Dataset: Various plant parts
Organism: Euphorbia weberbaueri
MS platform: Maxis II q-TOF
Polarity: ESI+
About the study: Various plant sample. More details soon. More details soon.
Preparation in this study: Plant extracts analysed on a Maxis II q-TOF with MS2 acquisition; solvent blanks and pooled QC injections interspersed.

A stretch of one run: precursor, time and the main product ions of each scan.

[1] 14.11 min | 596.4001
m/z 314.1919 (I=19)
m/z 315.1854 (I=12)
m/z 335.1597 (I=130)
m/z 336.1642 (I=27)
m/z 353.1707 (I=999)
m/z 354.1747 (I=228)
m/z 355.1776 (I=30)
m/z 596.3979 (I=375)

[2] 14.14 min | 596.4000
m/z 335.1587 (I=110)
m/z 335.2026 (I=14)
m/z 336.1646 (I=23)
m/z 353.1726 (I=999)
m/z 354.1740 (I=216)
m/z 355.1717 (I=40)
m/z 596.3967 (I=395)

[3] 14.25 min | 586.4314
m/z 149.0578 (I=61)
m/z 163.0753 (I=116)
m/z 181.0505 (I=226)
m/z 193.0500 (I=144)
m/z 207.0649 (I=74)
m/z 209.0789 (I=138)
m/z 211.0589 (I=217)
m/z 212.0647 (I=64)
m/z 213.0758 (I=572)
m/z 229.0702 (I=209)
m/z 235.0604 (I=94)
m/z 249.1077 (I=60)
m/z 253.0696 (I=999)
m/z 254.0725 (I=142)
m/z 267.1205 (I=113)
m/z 269.1380 (I=185)
m/z 269.1874 (I=56)
m/z 285.1315 (I=449)
m/z 297.1822 (I=91)
m/z 309.1313 (I=664)
m/z 310.1354 (I=134)
m/z 341.1921 (I=82)
m/z 383.2047 (I=427)
m/z 384.2087 (I=91)
m/z 397.2571 (I=276)
m/z 399.2724 (I=100)
m/z 439.2641 (I=226)
m/z 455.3336 (I=57)

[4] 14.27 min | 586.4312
m/z 149.0592 (I=67)
m/z 163.0760 (I=66)
m/z 165.0529 (I=69)
m/z 181.0482 (I=168)
m/z 193.0497 (I=120)
m/z 209.0811 (I=144)
m/z 211.0598 (I=308)
m/z 212.0593 (I=54)
m/z 213.0757 (I=999)
m/z 229.0699 (I=148)
m/z 235.0592 (I=93)
m/z 253.0698 (I=697)
m/z 254.0744 (I=111)
m/z 267.1215 (I=183)
m/z 269.1371 (I=171)
m/z 285.1310 (I=700)
m/z 286.1344 (I=123)
m/z 287.1458 (I=55)
m/z 297.1863 (I=59)
m/z 309.1330 (I=524)
m/z 310.1335 (I=95)
m/z 325.2004 (I=85)
m/z 383.2041 (I=313)
m/z 397.2582 (I=142)
m/z 399.2721 (I=141)
m/z 439.2673 (I=228)
m/z 440.2663 (I=52)
m/z 455.3368 (I=116)

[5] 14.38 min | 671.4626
m/z 88.0749 (I=999)
m/z 102.0899 (I=46)
m/z 237.0753 (I=140)
m/z 239.0916 (I=339)
m/z 248.1246 (I=61)
m/z 257.1057 (I=65)
m/z 279.0845 (I=53)
m/z 290.1339 (I=49)
m/z 294.1361 (I=99)
m/z 295.1684 (I=153)
m/z 297.0972 (I=167)
m/z 299.1164 (I=72)
m/z 313.1789 (I=456)
m/z 314.1784 (I=50)
m/z 335.1479 (I=46)
m/z 336.1432 (I=202)
m/z 353.1586 (I=49)
m/z 382.2168 (I=85)
m/z 392.1995 (I=129)
m/z 393.2186 (I=61)
m/z 409.2282 (I=42)
m/z 419.2396 (I=51)
m/z 513.3579 (I=50)
m/z 522.3365 (I=67)
m/z 595.4139 (I=116)
m/z 610.4656 (I=199)
m/z 611.4572 (I=51)
m/z 671.4620 (I=44)

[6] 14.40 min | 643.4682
m/z 119.0842 (I=102)
m/z 161.0547 (I=79)
m/z 196.1252 (I=108)
m/z 207.1221 (I=147)
m/z 211.1186 (I=130)
m/z 219.0803 (I=81)
m/z 221.1235 (I=156)
m/z 225.1278 (I=151)
m/z 225.1643 (I=85)
m/z 227.0887 (I=88)
m/z 231.0962 (I=140)
m/z 239.1151 (I=124)
m/z 239.1551 (I=136)
m/z 239.1759 (I=121)
m/z 249.1606 (I=118)
m/z 253.1198 (I=132)
m/z 255.1143 (I=79)
m/z 265.1536 (I=149)
m/z 267.1744 (I=336)
m/z 277.1521 (I=140)
m/z 277.1799 (I=84)
m/z 285.1768 (I=173)
m/z 286.1828 (I=86)
m/z 295.1646 (I=999)
m/z 296.1650 (I=225)
m/z 313.1750 (I=794)
m/z 357.1902 (I=157)
m/z 583.4407 (I=104)

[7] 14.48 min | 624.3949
m/z 123.0821 (I=10)
m/z 201.0525 (I=38)
m/z 211.1142 (I=11)
m/z 297.1762 (I=11)
m/z 307.1638 (I=54)
m/z 313.1715 (I=25)
m/z 314.1840 (I=29)
m/z 315.1864 (I=32)
m/z 316.1906 (I=21)
m/z 317.1490 (I=11)
m/z 335.1611 (I=615)
m/z 336.1620 (I=110)
m/z 353.1754 (I=18)
m/z 395.1804 (I=999)
m/z 396.1830 (I=258)
m/z 397.1852 (I=42)
m/z 563.3656 (I=108)
m/z 564.3718 (I=56)
m/z 624.3909 (I=548)

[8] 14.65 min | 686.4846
m/z 205.0853 (I=95)
m/z 223.0934 (I=48)
m/z 233.0816 (I=71)
m/z 251.0915 (I=999)
m/z 252.0928 (I=138)
m/z 269.1010 (I=496)
m/z 270.1056 (I=74)
m/z 307.1501 (I=43)
m/z 308.1478 (I=116)
m/z 309.1535 (I=96)
m/z 311.1105 (I=125)
m/z 325.1634 (I=850)
m/z 326.1669 (I=165)
m/z 364.2112 (I=34)
m/z 365.2139 (I=34)
m/z 367.1706 (I=115)
m/z 381.2258 (I=190)
m/z 382.2334 (I=36)
m/z 385.1868 (I=106)
m/z 386.1844 (I=37)
m/z 423.2303 (I=39)
m/z 437.2866 (I=226)
m/z 438.2866 (I=64)
m/z 494.3472 (I=36)
m/z 495.3521 (I=41)
m/z 497.3071 (I=225)
m/z 498.3108 (I=77)
m/z 609.4315 (I=115)

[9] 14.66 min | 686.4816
m/z 205.0855 (I=55)
m/z 223.1000 (I=35)
m/z 233.0861 (I=35)
m/z 251.0915 (I=999)
m/z 252.0952 (I=136)
m/z 269.1003 (I=407)
m/z 270.1044 (I=84)
m/z 307.1572 (I=50)
m/z 308.1502 (I=174)
m/z 309.1531 (I=89)
m/z 311.1101 (I=114)
m/z 325.1622 (I=893)
m/z 326.1669 (I=149)
m/z 364.2168 (I=48)
m/z 367.1744 (I=153)
m/z 368.1726 (I=40)
m/z 381.2256 (I=214)
m/z 382.2233 (I=34)
m/z 385.1830 (I=82)
m/z 437.2868 (I=220)
m/z 438.2857 (I=56)
m/z 494.3399 (I=34)
m/z 495.3507 (I=42)
m/z 497.3096 (I=274)
m/z 498.3204 (I=70)
m/z 553.3734 (I=29)
m/z 609.4307 (I=138)
m/z 610.4263 (I=29)

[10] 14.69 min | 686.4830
m/z 205.0827 (I=76)
m/z 223.0949 (I=40)
m/z 233.0807 (I=51)
m/z 251.0905 (I=999)
m/z 252.0913 (I=178)
m/z 253.1006 (I=67)
m/z 269.1019 (I=382)
m/z 270.1055 (I=60)
m/z 308.1467 (I=208)
m/z 309.1522 (I=119)
m/z 311.1124 (I=186)
m/z 325.1636 (I=944)
m/z 326.1685 (I=110)
m/z 327.1798 (I=40)
m/z 364.2121 (I=108)
m/z 367.1757 (I=254)
m/z 368.1788 (I=47)
m/z 381.2239 (I=255)
m/z 382.2224 (I=77)
m/z 385.1875 (I=97)
m/z 423.2404 (I=41)
m/z 437.2814 (I=97)
m/z 438.2892 (I=65)
m/z 494.3483 (I=58)
m/z 497.3068 (I=203)
m/z 498.3174 (I=48)
m/z 609.4293 (I=112)
m/z 610.4363 (I=52)

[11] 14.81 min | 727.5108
m/z 89.0596 (I=50)
m/z 102.0910 (I=57)
m/z 184.0735 (I=51)
m/z 189.1582 (I=42)
m/z 207.0954 (I=44)
m/z 223.8239 (I=46)
m/z 235.0974 (I=53)
m/z 241.0001 (I=59)
m/z 269.1034 (I=44)
m/z 279.0824 (I=544)
m/z 279.1482 (I=43)
m/z 280.0899 (I=115)
m/z 297.0974 (I=999)
m/z 297.1458 (I=147)
m/z 297.1902 (I=51)
m/z 298.0884 (I=44)
m/z 351.1509 (I=76)
m/z 357.1085 (I=44)
m/z 361.1394 (I=41)
m/z 409.2189 (I=99)
m/z 409.2646 (I=76)
m/z 410.2155 (I=46)
m/z 454.7580 (I=46)
m/z 521.3318 (I=51)
m/z 551.4391 (I=52)
m/z 581.3723 (I=141)
m/z 651.4728 (I=52)
m/z 727.5068 (I=707)

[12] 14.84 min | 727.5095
m/z 97.0665 (I=54)
m/z 123.0794 (I=56)
m/z 149.1296 (I=81)
m/z 184.0717 (I=217)
m/z 193.0578 (I=49)
m/z 233.0871 (I=59)
m/z 239.0806 (I=61)
m/z 261.0765 (I=51)
m/z 269.0953 (I=74)
m/z 269.1393 (I=62)
m/z 278.0963 (I=49)
m/z 279.0850 (I=639)
m/z 280.0909 (I=103)
m/z 285.8001 (I=53)
m/z 296.1254 (I=63)
m/z 297.0959 (I=999)
m/z 298.0941 (I=140)
m/z 310.1276 (I=55)
m/z 313.1793 (I=84)
m/z 345.2550 (I=49)
m/z 391.2228 (I=54)
m/z 409.2285 (I=282)
m/z 465.2849 (I=53)
m/z 493.3517 (I=81)
m/z 521.3409 (I=201)
m/z 568.5220 (I=60)
m/z 692.4807 (I=49)
m/z 725.5507 (I=146)
